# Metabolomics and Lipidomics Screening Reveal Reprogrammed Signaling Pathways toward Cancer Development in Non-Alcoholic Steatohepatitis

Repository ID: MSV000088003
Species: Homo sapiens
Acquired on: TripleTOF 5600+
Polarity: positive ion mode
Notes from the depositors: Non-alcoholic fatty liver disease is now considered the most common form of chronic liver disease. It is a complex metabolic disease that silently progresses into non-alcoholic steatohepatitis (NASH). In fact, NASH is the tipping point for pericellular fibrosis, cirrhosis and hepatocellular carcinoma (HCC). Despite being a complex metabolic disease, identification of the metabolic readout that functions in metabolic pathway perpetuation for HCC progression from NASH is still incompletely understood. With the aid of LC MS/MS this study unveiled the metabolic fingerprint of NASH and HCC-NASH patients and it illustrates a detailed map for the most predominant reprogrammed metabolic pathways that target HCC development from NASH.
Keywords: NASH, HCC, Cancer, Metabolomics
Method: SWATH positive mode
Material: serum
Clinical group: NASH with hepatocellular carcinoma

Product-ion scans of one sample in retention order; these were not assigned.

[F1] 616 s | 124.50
<mzs>58.0648 59.0483 59.0725 65.0380 70.0642 72.0792 73.0639 77.0383 91.0533 99.0416 117.0560 118.0859 119.0864 121.0295</mzs>
<intensities>50.6 18.2 19.2 11.8 12.2 8.8 17.4 8.6 7.2 7.5 5.8 100.0 9.9 13.6</intensities>

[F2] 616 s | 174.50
<mzs>73.0628 77.0385 84.9578 105.0676 107.0489 115.0491 130.0629 135.0431 135.0922 149.0217 161.0989 162.1121 163.0374 170.0937</mzs>
<intensities>28.3 24.2 27.3 24.6 24.2 25.1 65.8 62.4 31.4 60.8 29.9 100.0 28.1 36.4</intensities>

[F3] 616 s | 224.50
<mzs>73.0635 91.0542 93.0691 129.0671 131.0970 145.1033 149.0210 153.0910 157.0895 159.0654 165.0549 205.1564 219.1717 220.1809</mzs>
<intensities>36.7 29.6 26.6 24.1 20.9 27.7 93.3 22.1 21.8 38.1 42.4 100.0 23.3 48.0</intensities>

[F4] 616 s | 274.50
<mzs>85.0264 121.0282 149.0227 150.0255 175.1118 205.0853 213.1066 215.1301 227.1188 241.1008 254.1297 255.1134 259.1549 270.2766</mzs>
<intensities>4.6 4.7 100.0 9.9 3.2 6.9 2.7 3.5 4.0 4.9 3.2 11.3 9.1 3.5</intensities>

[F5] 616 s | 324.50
<mzs>212.0963 213.1031 226.0739 227.1166 240.0877 241.0975 255.1131 256.1160 283.1078 284.1110 301.1193 302.1181 309.2273 315.1296</mzs>
<intensities>10.7 11.3 9.6 16.7 15.3 54.3 83.5 17.0 80.9 22.5 100.0 29.6 10.2 10.8</intensities>

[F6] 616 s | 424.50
<mzs>89.0581 133.0859 213.1460 299.1425 398.2496 403.1870 406.7680 410.1965 415.0957 417.2247 418.2311 419.1522 420.2644 421.1352</mzs>
<intensities>57.1 100.0 46.9 76.3 47.2 69.6 49.1 50.8 56.0 57.4 57.6 66.0 61.4 54.7</intensities>

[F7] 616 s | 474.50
<mzs>133.0846 201.1113 221.0834 341.0168 369.1252 424.1557 429.0850 445.1163 446.1232 447.1208 459.2886 461.0721 461.2252 467.2059</mzs>
<intensities>43.0 54.6 55.0 90.9 38.0 31.8 72.7 100.0 44.9 42.4 84.0 31.3 29.4 31.9</intensities>

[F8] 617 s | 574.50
<mzs>89.0601 133.0855 177.1125 283.1802 355.1230 525.2593 551.2216 552.2496 553.2696 563.2582 565.2582 566.2604 567.2674 569.2947</mzs>
<intensities>55.7 99.7 90.5 59.4 72.4 45.2 45.1 55.6 77.4 61.2 100.0 49.2 71.0 56.8</intensities>

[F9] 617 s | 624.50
<mzs>133.0836 177.1104 217.0132 221.0814 281.0525 315.0510 355.0682 356.0694 604.3599 610.1827 611.1835 612.1870 613.3160 617.4715</mzs>
<intensities>61.3 38.8 42.2 31.4 31.5 29.8 97.5 29.7 29.2 100.0 88.1 60.9 49.7 41.7</intensities>

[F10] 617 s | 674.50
<mzs>133.0845 323.1002 355.1251 356.1313 653.3254 655.3272 657.3571 662.3965 667.2712 667.3596 668.3357 669.3240 669.3647 672.3206</mzs>
<intensities>13.0 18.8 100.0 16.3 13.9 22.3 18.5 16.9 15.8 15.5 16.9 20.1 13.1 17.6</intensities>

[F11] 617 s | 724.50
<mzs>371.1015 372.1047 377.1086 393.0865 701.3715 703.2507 703.3716 704.3874 705.2462 706.4218 708.4337 709.2570 715.3280 717.3801</mzs>
<intensities>100.0 23.0 18.9 31.7 29.6 20.7 18.6 15.2 15.2 33.5 45.3 29.5 18.1 22.6</intensities>

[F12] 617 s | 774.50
<mzs>751.4432 752.4577 753.4690 757.3677 757.4235 758.2198 758.3660 759.2351 759.3783 760.2104 761.3974 766.4670 767.3229 768.4865</mzs>
<intensities>66.0 100.0 45.5 50.5 49.4 61.6 66.2 44.4 79.9 50.4 65.1 47.0 76.9 85.1</intensities>

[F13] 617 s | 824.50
<mzs>795.4854 803.4155 804.4179 805.4454 811.3547 812.5208 813.3829 813.5154 814.5078 815.4048 816.3084 817.4565 818.4706 824.4916</mzs>
<intensities>26.7 71.5 36.5 33.7 28.2 80.4 31.1 31.6 33.9 31.7 25.5 100.0 35.7 32.9</intensities>

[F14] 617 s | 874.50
<mzs>852.4991 853.5212 856.5469 857.5624 858.4144 859.4826 860.3209 860.5281 861.4939 863.2089 867.3685 868.5365 868.7088 870.5165</mzs>
<intensities>100.0 47.2 67.5 37.5 35.8 39.0 54.5 62.1 72.3 40.1 40.9 35.3 41.1 42.6</intensities>

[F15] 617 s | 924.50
<mzs>901.3852 903.5125 904.9553 905.5616 906.4885 907.2283 907.4806 908.3405 912.2073 913.4653 915.0571 918.0078 921.5292 922.5189</mzs>
<intensities>76.1 82.1 80.9 85.4 59.3 71.5 56.5 74.9 61.1 76.7 72.1 73.7 100.0 64.7</intensities>

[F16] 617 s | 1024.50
<mzs>992.8960 1002.5437 1002.8618 1003.3062 1004.6168 1005.3497 1009.8676 1016.1133 1016.8428 1018.3766 1019.6464 1020.6392 1021.4668 1022.3116</mzs>
<intensities>62.8 61.1 68.5 70.0 97.2 61.2 68.4 59.7 61.9 57.6 72.2 100.0 63.3 65.1</intensities>

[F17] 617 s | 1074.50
<mzs>1054.5917 1054.8374 1055.5724 1066.8254 1067.7383 1068.0157 1068.2706 1068.4923 1068.7544 1069.0127 1069.5889 1072.2528 1072.5070 1072.7549</mzs>
<intensities>7.5 5.7 8.0 9.2 6.8 7.1 6.7 8.4 6.2 6.1 6.3 36.6 67.6 100.0</intensities>

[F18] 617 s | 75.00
<mzs>53.0023 56.0478 58.8646 59.0491 60.0484 60.0797 61.0303 65.0379 69.0432 70.0508 72.0801</mzs>
<intensities>5.5 4.0 3.4 100.0 12.1 8.4 11.8 4.4 23.5 3.6 4.6</intensities>

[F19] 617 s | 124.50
<mzs>58.0646 59.0488 59.0706 65.0378 70.0637 72.0798 73.0645 77.0371 91.0524 107.0597 118.0860 120.0788 121.0282 122.0946</mzs>
<intensities>79.7 18.1 23.3 17.1 16.0 12.0 16.1 11.5 10.2 10.3 100.0 10.7 19.3 14.1</intensities>

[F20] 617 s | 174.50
<mzs>84.9587 130.0659 131.0789 135.0441 135.1011 146.0713 149.0209 161.0956 162.1111 163.0396 163.1199 166.0842 170.0943 171.1065</mzs>
<intensities>24.5 82.1 22.3 49.3 21.6 25.9 74.3 29.2 100.0 28.1 32.3 24.0 21.7 23.7</intensities>

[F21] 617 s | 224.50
<mzs>69.0703 73.0654 91.0544 93.0698 145.1019 149.0240 159.0661 161.0952 165.0553 203.1445 205.1587 217.1055 219.1777 220.1829</mzs>
<intensities>26.0 27.7 41.7 46.5 22.7 100.0 21.6 27.5 36.5 23.8 79.2 23.4 23.5 26.0</intensities>

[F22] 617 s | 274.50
<mzs>85.0288 121.0293 149.0236 150.0275 205.0871 212.0982 215.1293 227.1197 240.0907 241.0991 255.1134 259.1557 260.1540 262.2384</mzs>
<intensities>4.8 5.0 100.0 11.3 7.6 3.9 6.5 7.0 5.3 13.2 26.9 9.9 4.3 6.6</intensities>

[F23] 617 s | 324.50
<mzs>198.0818 212.0963 213.1017 226.0763 227.1185 240.0906 241.0976 242.1025 255.1133 256.1156 283.1089 284.1136 301.1192 302.1237</mzs>
<intensities>8.1 13.5 14.9 13.0 18.2 9.3 57.0 14.8 100.0 18.5 88.3 23.2 89.2 28.7</intensities>

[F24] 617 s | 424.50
<mzs>89.0589 112.8934 133.0862 177.1105 295.1046 299.1391 393.0833 398.2526 407.1749 409.0564 409.1919 415.2530 416.2549 417.1696</mzs>
<intensities>51.8 42.9 100.0 54.1 50.8 42.6 42.7 81.0 47.1 94.1 81.1 67.8 54.0 44.1</intensities>

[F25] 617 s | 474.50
<mzs>133.0842 201.1122 221.0850 341.0179 342.0208 429.0912 430.0919 445.1187 446.1212 447.1214 459.1840 459.2857 461.0799 463.1900</mzs>
<intensities>41.4 36.5 32.2 99.3 33.5 49.6 29.1 100.0 50.1 36.7 30.1 57.9 35.0 35.6</intensities>

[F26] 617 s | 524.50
<mzs>133.0858 281.0537 282.0509 415.0428 501.1897 503.1107 505.1040 507.2432 509.2429 510.2328 516.2985 519.1423 520.3333 521.2346</mzs>
<intensities>27.1 100.0 30.8 29.6 25.4 38.0 25.0 39.8 28.5 25.0 23.6 35.3 25.4 27.1</intensities>

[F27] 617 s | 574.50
<mzs>89.0586 133.0856 355.1266 551.2305 552.2365 553.2686 559.2534 559.3658 560.3052 563.2433 564.3549 565.2614 570.3151 572.3605</mzs>
<intensities>62.7 92.2 66.7 100.0 48.2 96.3 52.4 51.0 64.3 66.9 67.1 57.8 62.0 54.2</intensities>

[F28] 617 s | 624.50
<mzs>133.0844 221.0817 315.0519 355.0703 356.0682 608.3589 610.1850 611.1827 612.1821 613.1802 613.3189 615.2546 619.3671 619.4876</mzs>
<intensities>42.3 23.6 25.3 57.9 21.6 34.4 100.0 89.4 49.0 26.9 25.2 23.0 30.6 29.4</intensities>

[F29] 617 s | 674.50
<mzs>133.0863 323.1011 355.1295 356.1329 651.3088 652.4025 653.2662 654.3594 655.3174 657.3369 661.2602 662.4023 667.2764 669.3251</mzs>
<intensities>11.8 23.0 100.0 25.2 11.2 6.4 8.5 11.5 6.4 12.0 6.3 7.3 9.0 13.9</intensities>

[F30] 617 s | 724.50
<mzs>371.1026 372.1044 373.0998 377.1107 393.0832 701.3802 703.2446 706.4167 707.4371 708.3876 708.4359 709.2509 713.3354 715.3196</mzs>
<intensities>100.0 31.0 14.5 23.4 39.9 12.2 20.0 16.2 11.7 11.1 15.3 17.2 11.8 14.2</intensities>

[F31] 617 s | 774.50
<mzs>461.0777 751.4525 752.4642 753.3104 753.4687 755.3732 757.3699 758.2220 759.3901 760.4183 761.3995 762.4445 767.3498 768.4893</mzs>
<intensities>44.4 73.6 97.6 48.7 70.0 41.9 100.0 48.9 56.8 50.1 43.4 50.1 48.9 83.7</intensities>

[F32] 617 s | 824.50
<mzs>795.4896 801.4533 803.2393 803.4402 803.9374 810.4466 811.8270 812.5104 816.3041 817.4755 818.4675 819.7108 820.9006 822.4186</mzs>
<intensities>29.5 24.9 39.0 45.3 38.4 33.9 28.5 68.1 27.0 100.0 46.8 27.0 31.2 24.0</intensities>

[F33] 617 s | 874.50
<mzs>839.5156 852.5025 853.5126 856.5518 857.5429 859.2363 859.4681 860.9277 861.4930 862.0259 862.4931 868.4615 868.7156 868.9652</mzs>
<intensities>50.8 68.5 53.8 100.0 44.3 38.8 65.5 64.8 81.5 38.1 59.5 44.6 39.2 51.7</intensities>

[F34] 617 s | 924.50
<mzs>900.5602 902.5269 903.5208 905.5601 906.2988 907.7470 908.8110 909.3258 913.4954 915.3621 917.7540 918.9564 921.5125 922.3422</mzs>
<intensities>48.2 70.3 54.2 46.1 56.6 51.9 56.7 53.3 63.8 54.4 60.4 47.6 100.0 55.9</intensities>

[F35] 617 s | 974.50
<mzs>956.1194 956.4958 957.5428 958.5272 958.7264 958.9467 960.3251 964.1358 964.3279 964.5345 965.5110 966.7469 967.5693 968.3449</mzs>
<intensities>66.5 73.3 58.0 64.0 74.7 71.1 58.0 96.4 67.8 100.0 64.3 65.4 58.3 57.2</intensities>

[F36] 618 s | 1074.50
<mzs>1022.7259 1055.5635 1064.3477 1064.5809 1064.8312 1068.0066 1068.2424 1068.5042 1068.7692 1072.2434 1072.5057 1072.7550</mzs>
<intensities>7.1 7.6 10.1 6.4 7.2 7.7 13.7 16.0 9.7 32.4 70.8 100.0</intensities>

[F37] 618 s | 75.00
<mzs>53.0010 53.0376 54.0390 55.0542 59.0498 60.0513 60.0800 61.0350 65.0369 67.0526 69.0436 70.0480 70.0607 72.0833</mzs>
<intensities>9.7 6.8 2.6 6.4 100.0 10.0 3.6 19.9 3.7 2.8 15.4 2.9 4.4 4.4</intensities>

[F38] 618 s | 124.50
<mzs>58.0637 59.0493 59.0707 65.0375 72.0787 73.0633 77.0370 109.0085 109.0616 114.0872 118.0840 119.0861 121.0243 122.0946</mzs>
<intensities>76.3 17.9 23.6 16.5 10.9 23.4 10.0 8.0 9.8 8.2 100.0 9.0 12.9 9.3</intensities>

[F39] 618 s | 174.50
<mzs>73.0655 77.0381 91.0525 95.0861 105.0678 107.0471 120.0796 130.0638 135.0416 135.0975 149.0235 149.1213 157.0779 162.1121</mzs>
<intensities>37.6 47.1 40.4 36.5 44.3 41.2 40.1 67.3 42.4 35.7 80.2 37.3 51.0 100.0</intensities>

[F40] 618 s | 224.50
<mzs>73.0663 77.0377 91.0552 93.0722 133.0994 145.1000 149.0251 159.0676 165.0550 177.1278 205.1596 207.1629 217.1053 220.1811</mzs>
<intensities>40.5 28.6 23.5 26.5 22.9 24.4 94.7 27.2 41.6 22.4 100.0 35.9 29.2 37.7</intensities>

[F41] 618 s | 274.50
<mzs>121.0284 149.0233 150.0253 198.0840 205.0856 212.0927 215.1294 226.0759 227.1200 240.0915 241.0966 255.1128 259.1555 262.2328</mzs>
<intensities>5.0 100.0 16.4 5.5 11.8 5.9 5.7 4.5 12.3 5.6 24.1 45.0 11.7 5.1</intensities>

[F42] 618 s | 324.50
<mzs>198.0797 211.0885 212.0969 213.1020 226.0732 227.1181 241.0982 242.0995 255.1133 256.1185 283.1090 284.1106 301.1199 302.1228</mzs>
<intensities>11.9 11.8 23.9 24.7 18.3 22.5 74.2 15.0 91.1 13.6 100.0 28.5 87.2 24.1</intensities>

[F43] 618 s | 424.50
<mzs>89.0583 133.0844 147.0640 149.0234 177.1100 299.1365 304.2255 393.0771 402.2670 403.1956 409.0511 409.1807 415.2588 420.2697</mzs>
<intensities>40.2 100.0 45.3 50.9 39.1 47.6 40.5 71.7 63.8 51.7 81.9 59.4 48.7 50.2</intensities>

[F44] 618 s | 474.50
<mzs>133.0865 201.1131 341.0222 342.0236 369.1300 409.0558 429.0935 430.0897 445.1194 447.1259 458.2585 459.2938 461.0804 461.2584</mzs>
<intensities>43.0 55.7 100.0 32.5 29.8 30.5 69.4 32.8 99.2 28.2 28.9 42.8 26.1 35.8</intensities>

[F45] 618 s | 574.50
<mzs>89.0578 133.0847 331.2236 355.1256 547.3260 551.2374 552.2593 553.2689 559.3712 560.3092 564.3516 565.2493 567.2631 569.2884</mzs>
<intensities>42.6 82.5 76.6 69.3 40.7 45.5 40.9 70.1 38.2 75.1 72.5 100.0 73.7 44.4</intensities>

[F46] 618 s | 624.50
<mzs>133.0851 301.1161 355.0675 355.1255 604.3597 607.2593 608.3782 610.1836 611.1825 612.1796 617.4611 619.3714 619.4805 620.3414</mzs>
<intensities>31.4 25.8 45.8 17.4 20.3 20.0 19.0 100.0 57.3 41.1 18.8 17.2 22.4 21.2</intensities>

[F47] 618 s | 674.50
<mzs>133.0849 323.1016 324.1038 355.1286 356.1313 651.2728 654.3646 657.3539 663.4141 667.2660 668.3522 669.3054 670.3164 671.3104</mzs>
<intensities>6.0 21.9 5.1 100.0 23.6 5.6 6.4 9.7 5.2 6.2 5.3 6.7 5.8 6.8</intensities>

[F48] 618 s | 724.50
<mzs>371.1026 372.1050 373.0999 377.1102 393.0849 409.0613 701.3814 703.2393 703.3773 704.2473 707.4370 708.4421 709.2548 713.3646</mzs>
<intensities>100.0 27.5 10.2 17.9 29.6 15.6 9.7 9.1 6.2 6.9 7.5 8.9 8.6 16.2</intensities>

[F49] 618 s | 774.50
<mzs>751.4560 752.4633 757.3619 758.6525 759.3210 760.4337 761.4100 765.2672 766.2213 767.3033 768.4932 769.3438 771.3904 772.3802</mzs>
<intensities>80.0 97.7 72.2 46.2 42.3 51.7 49.2 42.2 48.8 49.3 100.0 47.9 74.2 45.3</intensities>

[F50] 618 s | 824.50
<mzs>795.4861 796.4908 803.2778 803.4225 804.2841 811.3578 812.5269 813.3197 813.5059 816.4943 817.4429 818.4590 820.2992 821.3051</mzs>
<intensities>44.9 29.5 36.6 55.1 32.4 36.1 56.1 33.3 50.4 29.9 100.0 48.5 32.1 28.4</intensities>

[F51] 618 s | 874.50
<mzs>839.5259 852.5015 853.5163 856.5378 857.3532 857.5477 860.5191 861.5045 862.5148 865.5022 868.4941 868.7306 868.9664 869.4411</mzs>
<intensities>42.6 65.2 42.9 100.0 57.9 63.8 41.5 98.7 51.5 40.7 51.6 58.3 77.3 42.6</intensities>

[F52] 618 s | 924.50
<mzs>900.5690 902.3646 904.5618 905.1525 905.3688 905.7941 908.5405 909.5486 910.2515 916.5421 917.4614 918.7908 921.5155 922.5192</mzs>
<intensities>23.4 28.4 26.4 19.5 22.0 20.4 36.6 20.0 24.5 19.6 28.1 20.6 100.0 36.8</intensities>

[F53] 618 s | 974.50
<mzs>955.9232 958.5256 958.7382 958.9358 959.3368 963.5239 964.1252 964.3329 964.5358 966.5289 967.1265 967.3317 972.3448 972.5307</mzs>
<intensities>64.3 78.8 65.5 68.6 75.7 63.3 100.0 85.4 80.3 62.5 65.7 66.6 77.4 68.0</intensities>

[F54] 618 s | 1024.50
<mzs>998.8933 1001.0680 1001.6165 1010.8923 1011.5908 1015.8779 1018.3130 1018.5043 1019.6307 1019.9083 1020.1324 1020.3713 1020.6290 1022.6114</mzs>
<intensities>82.6 79.5 78.0 78.6 62.9 91.0 59.3 69.8 54.3 54.3 80.5 100.0 73.6 59.5</intensities>

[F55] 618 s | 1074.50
<mzs>1047.6721 1050.8275 1054.1378 1054.8429 1055.5524 1064.3566 1067.5696 1068.0006 1068.5000 1069.5992 1072.2467 1072.5046 1072.7479 1074.5044</mzs>
<intensities>7.8 8.2 7.4 8.8 7.5 10.5 7.3 13.4 18.6 7.3 33.4 95.2 100.0 7.3</intensities>

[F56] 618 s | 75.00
<mzs>51.0235 53.0016 53.0384 55.0540 57.0625 58.0623 59.0496 60.0490 60.0807 61.0342 69.0442 70.0640 72.0810 73.0665</mzs>
<intensities>4.1 12.1 4.9 5.4 3.1 4.5 100.0 6.0 10.9 17.8 21.5 6.9 6.6 2.7</intensities>

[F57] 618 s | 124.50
<mzs>58.0659 59.0492 59.0727 65.0393 70.0654 73.0646 77.0394 79.0560 80.0515 91.0538 114.0854 118.0861 121.0290 122.0935</mzs>
<intensities>69.7 22.7 14.5 18.1 8.4 14.0 12.2 7.9 5.1 7.5 6.9 100.0 16.1 5.9</intensities>

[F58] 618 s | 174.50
<mzs>73.0661 84.9617 103.0425 120.0807 129.0675 130.0681 133.0648 135.0453 135.1029 149.0259 149.1196 162.1126 163.0394 170.0986</mzs>
<intensities>34.9 61.9 40.6 34.7 32.5 78.6 35.8 73.8 52.6 87.3 32.4 100.0 40.6 33.4</intensities>

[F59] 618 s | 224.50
<mzs>73.0650 77.0376 91.0540 93.0702 119.0849 129.0665 149.0240 159.0683 165.0568 173.0835 205.1600 207.1633 219.1728 220.1810</mzs>
<intensities>28.9 27.7 31.7 32.2 20.0 23.2 100.0 22.7 26.8 20.8 75.3 22.2 20.4 26.0</intensities>

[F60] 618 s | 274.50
<mzs>121.0261 149.0234 150.0286 183.0927 205.0865 211.0865 212.0959 213.1021 215.1293 227.1201 240.0904 241.0981 255.1147 259.1570</mzs>
<intensities>3.9 100.0 9.5 3.2 7.0 4.5 9.6 5.9 4.1 9.0 6.5 22.1 26.7 5.5</intensities>
